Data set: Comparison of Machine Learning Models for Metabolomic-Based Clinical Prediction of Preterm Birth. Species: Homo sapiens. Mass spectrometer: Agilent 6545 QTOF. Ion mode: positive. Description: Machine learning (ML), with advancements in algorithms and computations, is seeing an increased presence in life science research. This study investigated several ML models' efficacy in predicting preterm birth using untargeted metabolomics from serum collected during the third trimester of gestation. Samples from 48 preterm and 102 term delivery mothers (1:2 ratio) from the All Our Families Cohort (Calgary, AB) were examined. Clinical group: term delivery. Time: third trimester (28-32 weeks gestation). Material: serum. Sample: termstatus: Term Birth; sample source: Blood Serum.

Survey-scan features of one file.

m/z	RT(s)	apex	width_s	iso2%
207.099	321	1.8e4	4	-
227.125	322	1.2e4	5	-
325.125	322	1.3e4	3	-
361.219	323	1.2e4	9	-
218.212	323	7.9e4	3	1
111.080	324	9.2e3	10	-
285.130	324	6.4e4	3	1
193.084	325	3.1e4	12	-
185.115	327	3.6e5	4	-
191.067	330	6.1e3	4	-
313.161	330	3.1e4	3	1
405.245	331	1.4e4	9	-
227.125	331	1.1e4	3	-
255.120	332	4.7e4	3	-
154.122	333	1.6e4	3	-
269.135	335	2.7e4	3	-
257.136	335	2.8e5	6	1
241.068	335	1.3e4	3	-
449.271	337	1.2e4	8	3
249.109	337	6.4e3	10	-
173.117	338	8.0e3	3	-
195.099	339	4.7e4	3	-
251.138	340	1.9e4	3	-
220.131	342	1.8e4	3	-
128.107	342	1.1e4	3	-
493.297	343	9.0e3	8	4
229.141	343	2.8e5	3	1
179.104	343	1.2e4	4	-
333.143	344	9.5e3	3	-
285.167	346	7.7e4	3	1
255.120	346	3.5e4	5	-
205.060	347	1.1e5	3	1
331.209	347	1.1e5	6	1
183.078	347	1.4e4	3	-
207.099	349	8.8e3	6	-
228.120	349	9.2e3	3	-
131.001	351	1.3e4	5	-
210.102	351	9.2e4	3	-
305.161	351	4.6e4	3	-
213.110	351	3.8e4	4	-
275.079	351	2.3e4	4	2
173.117	351	1.8e4	3	-
465.199	351	1.5e4	3	3
205.083	351	8.1e3	3	-
135.554	351	1.4e4	5	3
239.124	353	8.0e3	6	-
130.123	354	9.1e4	3	-
193.131	355	7.5e4	3	1
171.149	355	1.1e5	3	-
156.138	355	8.9e3	3	-
273.166	356	1.4e4	3	-
199.130	357	2.9e4	3	-
179.104	357	7.8e3	4	-
233.079	357	2.0e5	3	1
419.260	357	7.8e3	9	-
333.143	360	7.6e3	3	-
362.116	360	5.3e4	3	3
384.097	360	1.4e4	3	-
463.286	363	9.0e3	9	-
203.104	363	4.4e4	3	1
213.110	364	6.7e4	3	-
199.131	364	2.0e5	4	-
207.099	365	1.7e4	4	-
309.130	365	1.2e4	4	-
269.136	366	1.0e5	4	-
229.143	366	8.6e3	4	-
507.312	367	8.8e3	8	-
225.109	370	6.2e3	4	-
213.110	370	1.1e5	4	1
285.094	371	8.8e3	3	-
551.338	371	7.3e3	8	5
303.119	372	6.1e3	4	-
221.114	376	8.9e3	5	-
269.135	377	3.1e4	3	-
197.078	377	1.3e4	3	-
144.138	377	9.2e3	3	-
261.109	381	8.7e3	4	-
209.114	383	6.4e3	5	-
252.156	383	6.9e3	3	-
389.250	386	2.2e4	6	2
337.161	386	1.6e4	3	-
315.177	386	4.7e4	5	1
180.102	386	4.1e4	3	1
246.243	388	2.9e4	3	-
191.104	389	4.1e4	13	-
238.177	391	1.2e4	3	-
194.118	395	1.1e5	3	1
227.104	395	4.1e4	3	-
148.112	395	9.6e3	4	-
295.150	396	7.2e3	4	-
224.128	397	1.1e4	4	-
283.151	397	4.3e4	3	-
193.120	397	1.5e4	3	-
233.114	397	7.4e3	4	-
255.156	397	4.2e4	5	1
327.177	402	9.8e3	10	-
170.154	402	1.0e4	3	-
119.085	403	8.8e3	4	-
144.138	408	5.0e4	3	-
193.120	409	1.4e4	3	-
269.135	410	2.8e4	3	-
311.183	411	1.8e5	4	1
264.157	414	2.1e4	3	-
237.145	415	1.5e4	4	-
235.131	415	6.7e4	5	-
247.091	416	2.3e4	3	-
185.117	416	9.4e3	4	-
241.074	416	7.0e3	4	-
225.110	416	5.0e4	4	-
141.554	416	1.0e4	4	-
266.172	416	7.9e4	3	1
226.180	416	1.3e4	3	-
244.190	416	1.0e4	3	-
213.146	417	1.3e4	4	-
163.039	418	3.6e4	3	-
217.047	418	1.9e4	4	-
299.110	419	7.6e4	3	2
337.161	420	6.6e3	4	-
447.291	423	7.2e3	6	-
261.109	424	1.9e4	3	-
213.146	426	1.9e5	4	1
263.124	429	7.5e3	4	-
297.167	431	1.2e6	4	1
257.174	431	8.1e4	3	1
275.185	431	6.5e4	3	1
319.148	431	1.8e4	3	-
571.344	431	1.1e4	2	5
593.326	431	8.5e3	2	4
157.070	431	8.0e3	4	-
313.132	431	6.4e3	3	-
177.583	432	1.5e4	4	-
235.130	435	9.4e3	6	-
201.149	436	3.3e4	3	1
149.570	436	1.3e4	5	-
303.111	436	1.3e4	4	-
241.140	436	6.8e3	4	-
131.001	436	6.8e3	5	-
238.132	436	3.2e4	3	-
347.208	436	1.4e4	3	-
219.159	436	8.4e3	3	-
127.112	436	6.1e3	5	-
213.146	440	8.3e3	4	-
207.135	441	2.3e4	4	-
351.177	441	1.9e4	4	-
261.110	442	7.2e5	4	1
274.273	442	3.2e4	3	-
395.203	442	1.3e5	3	2
227.126	443	1.7e5	3	1
127.112	445	8.2e3	9	-
347.209	446	3.9e5	3	-
238.133	446	2.7e5	4	-
241.141	446	8.4e4	5	1
521.263	446	7.9e4	4	3
303.111	446	4.9e4	6	2
538.252	446	2.4e4	4	3
320.101	446	1.6e4	5	-
246.118	446	8.7e3	4	-
275.116	446	8.5e3	4	-
339.219	446	6.8e3	3	-
201.149	446	4.6e4	4	1
490.221	446	4.1e4	3	3
219.159	446	1.4e4	4	-
247.119	446	6.1e3	4	-
131.001	448	8.9e3	9	-
207.135	449	1.2e4	4	-
149.570	449	2.9e4	9	2
237.145	450	2.0e4	3	-
283.151	451	1.2e5	3	1
337.161	453	9.6e3	4	-
184.169	453	1.4e4	3	-
158.154	456	1.3e4	3	-
192.139	456	1.5e5	3	-
214.120	456	1.3e5	3	-
407.202	456	6.4e3	4	-
207.135	458	1.0e4	4	-
335.182	459	6.5e3	4	-
355.209	461	1.1e5	6	1
343.295	462	2.0e4	3	2
250.177	464	5.6e4	8	-
304.283	464	6.5e3	3	-
259.093	465	1.1e4	4	-
311.182	465	3.4e4	3	-
451.229	465	9.9e3	3	3
351.177	466	1.3e4	4	-
483.255	467	1.2e4	7	4
230.248	470	1.4e5	4	1
228.269	471	6.0e4	5	-
158.154	471	4.3e4	4	-
207.136	475	2.0e4	3	-
149.514	478	3.4e4	4	-
241.029	478	2.0e4	4	3
170.027	478	2.0e4	4	-
258.534	478	7.4e3	3	-
238.020	478	7.3e3	3	-
292.187	479	9.3e3	3	-
303.156	479	6.3e3	4	-
407.204	479	1.7e5	4	2
225.196	479	1.2e4	3	-
271.188	481	5.9e4	4	-
297.166	485	1.9e4	3	2
221.151	487	1.1e4	4	-
178.123	487	6.8e3	4	-
255.156	488	3.4e4	3	-
369.223	491	6.9e3	4	-
299.182	491	2.3e4	3	-
309.130	494	6.4e3	4	-
343.208	495	1.2e4	4	-
220.133	495	3.4e5	4	1
174.128	495	9.8e4	4	-
409.162	496	1.1e5	3	2
325.197	498	2.9e4	3	-
172.170	500	2.2e4	3	-
198.185	500	9.0e3	3	-
311.146	503	1.6e4	4	-
391.208	503	5.6e4	3	2
263.161	503	6.5e3	4	-
367.171	504	9.4e3	4	3
245.079	505	3.2e5	4	1
149.023	505	6.7e4	3	-
223.096	505	1.3e4	4	-
177.054	505	2.3e4	3	-
151.539	505	9.2e3	4	-
299.182	506	6.1e3	4	-
437.192	508	1.1e4	3	3
158.962	511	6.5e3	127	-
363.176	512	7.0e3	4	-
369.226	512	1.4e4	4	3
409.219	513	6.8e4	3	2
331.150	513	6.2e3	4	-
222.149	513	1.7e5	4	1
306.203	513	1.5e4	3	-
176.143	513	1.1e4	4	-
221.151	515	1.0e4	4	-
437.193	516	7.4e4	3	2
323.146	517	6.7e3	4	-
347.182	517	9.6e3	3	-
333.166	518	3.7e4	3	-
317.135	520	6.4e3	3	-
273.145	520	6.2e3	3	-
277.177	521	1.9e4	5	-
311.183	522	4.6e5	4	1
289.200	522	2.0e4	3	-
383.240	523	3.1e5	3	2
361.257	523	8.9e3	3	-
343.247	523	8.4e3	3	-
316.187	525	1.3e4	6	-
329.229	528	7.6e3	5	-
391.209	529	2.4e5	4	2
398.240	529	8.8e3	4	-
409.175	531	1.2e5	3	1
387.192	531	1.2e4	3	3
194.118	532	1.8e4	4	-
325.161	535	9.5e3	4	-
316.187	536	1.7e4	3	5
323.146	537	2.1e4	9	-
241.177	537	1.0e4	5	-
425.213	538	1.4e4	3	3
432.237	540	5.4e4	3	3
437.193	540	6.8e5	5	3
415.211	540	8.1e4	3	2
851.397	540	3.4e4	3	8
490.289	540	1.2e4	3	3
468.307	541	3.1e4	4	2
453.166	541	1.7e4	4	6
805.412	542	1.1e4	3	13
391.209	543	9.7e4	4	-
176.143	544	1.2e4	4	-
270.148	545	3.0e4	3	2
236.164	548	8.9e4	6	1
323.146	549	1.2e4	5	-
519.347	549	6.5e3	10	-
518.323	549	1.9e4	4	-
411.198	550	1.3e4	10	3
542.323	552	8.2e3	3	4
517.172	552	4.5e4	3	2
337.234	553	2.7e4	4	1
467.260	553	1.9e4	3	3
306.263	555	1.4e4	4	-
311.218	555	1.2e4	4	-
249.182	557	5.4e4	4	1
335.183	558	1.6e5	4	1
325.197	559	7.7e3	4	-
494.323	560	3.6e4	4	2
516.304	560	1.1e4	4	-
266.639	560	6.9e3	4	-
423.197	560	8.0e3	4	-
331.150	563	7.0e3	4	-
437.193	563	1.0e5	4	2
253.141	564	2.7e4	4	-
303.156	566	1.0e4	5	-
349.197	566	8.0e3	4	-
520.339	572	1.8e5	4	2
542.321	572	1.3e5	3	-
279.646	572	1.9e4	4	-
621.417	573	6.1e3	10	6
423.197	573	6.5e3	7	-
566.320	574	1.0e4	3	-
544.338	574	2.3e4	4	3
525.303	579	6.3e4	4	4
478.292	579	3.5e4	3	3
500.273	579	7.8e3	3	-
363.176	579	7.3e3	3	-
453.244	579	1.4e4	2	3
502.291	580	1.1e4	3	-
590.320	581	1.8e4	4	4
610.307	581	8.8e3	6	4
279.647	582	5.7e4	6	-
542.322	582	7.2e5	5	-
568.338	582	2.3e4	5	4
520.340	582	1.0e6	5	4
539.312	582	2.7e4	4	-
801.987	582	1.2e4	3	-
798.978	582	6.8e3	3	-
288.633	583	6.4e3	6	-
551.311	584	7.2e3	4	-
544.338	584	1.9e5	4	2
566.321	584	1.2e5	4	-
291.646	584	9.9e3	5	-
104.106	585	7.7e3	8	-
299.218	586	1.3e4	4	-
453.244	586	7.1e3	4	-
387.270	586	1.0e4	4	-
431.296	586	6.1e3	4	-
343.244	587	1.4e4	3	2
241.177	587	6.2e4	4	1
307.166	588	7.6e3	4	-
411.270	589	1.1e4	3	-
511.250	589	7.7e3	5	5
279.194	591	7.1e3	4	-
267.646	593	1.3e4	4	-
496.339	594	9.2e4	4	2
518.321	594	4.2e4	3	-
339.213	594	6.1e3	3	-
291.195	599	3.6e4	3	2
276.158	599	1.1e4	4	-
347.182	599	1.3e5	4	1
325.200	599	2.4e4	3	-
454.292	602	1.9e4	3	-
765.986	606	9.0e3	3	-
586.307	606	7.2e3	6	-
496.340	606	6.6e5	5	3
518.322	606	5.3e5	6	3
267.647	606	5.3e4	6	-
515.312	606	1.7e4	4	-
991.671	606	3.0e4	3	8
104.106	607	8.8e3	6	-
546.355	608	5.6e4	4	3
568.336	608	4.9e4	4	-
289.153	610	4.4e4	4	1
298.176	610	6.8e3	4	-
522.354	613	1.7e4	4	3
544.336	613	6.6e3	4	-
287.197	617	1.1e4	3	-
349.198	619	4.5e4	3	2
480.307	620	1.0e4	3	3
235.168	622	8.2e3	4	-
309.205	623	1.4e4	7	2
553.334	625	2.0e5	3	3
548.378	625	9.8e3	3	5
531.351	625	6.7e3	3	-
522.355	625	2.0e5	5	3
544.337	626	1.4e5	4	3
280.654	626	1.8e4	6	-
269.208	627	4.4e4	4	1
445.312	627	1.1e4	4	3
313.234	627	3.5e4	4	1
401.286	628	2.1e4	4	2
357.260	628	2.8e4	3	2
481.277	630	1.1e5	3	2
294.206	630	4.0e4	3	1
221.117	630	2.7e4	4	1
476.320	630	7.3e3	3	-
161.096	630	6.2e3	4	-
299.161	631	1.9e5	4	1
322.237	631	2.5e4	4	2
315.135	631	6.1e3	4	-
421.231	640	1.7e4	3	2
236.164	640	6.3e3	4	-
331.187	647	1.4e4	3	2
291.228	654	1.2e4	4	-
331.187	655	2.4e4	3	2
495.292	656	1.3e4	3	4
301.141	657	2.4e5	5	1
279.158	657	1.1e4	4	3
579.291	657	1.0e4	4	4
149.023	658	1.3e4	4	-
331.187	663	1.7e4	4	-
349.176	664	6.7e3	4	-
283.223	667	9.2e3	5	-
327.249	668	9.0e3	4	-
371.276	668	6.1e3	4	-
309.203	708	2.3e4	4	2
146.980	718	6.5e3	108	-
437.287	723	6.2e4	3	2
459.268	723	1.1e4	3	4
367.187	723	1.0e4	4	34
144.982	729	1.7e4	107	-
385.166	733	1.6e4	3	30
494.564	733	9.1e3	7	5
90.507	737	1.0e4	140	-
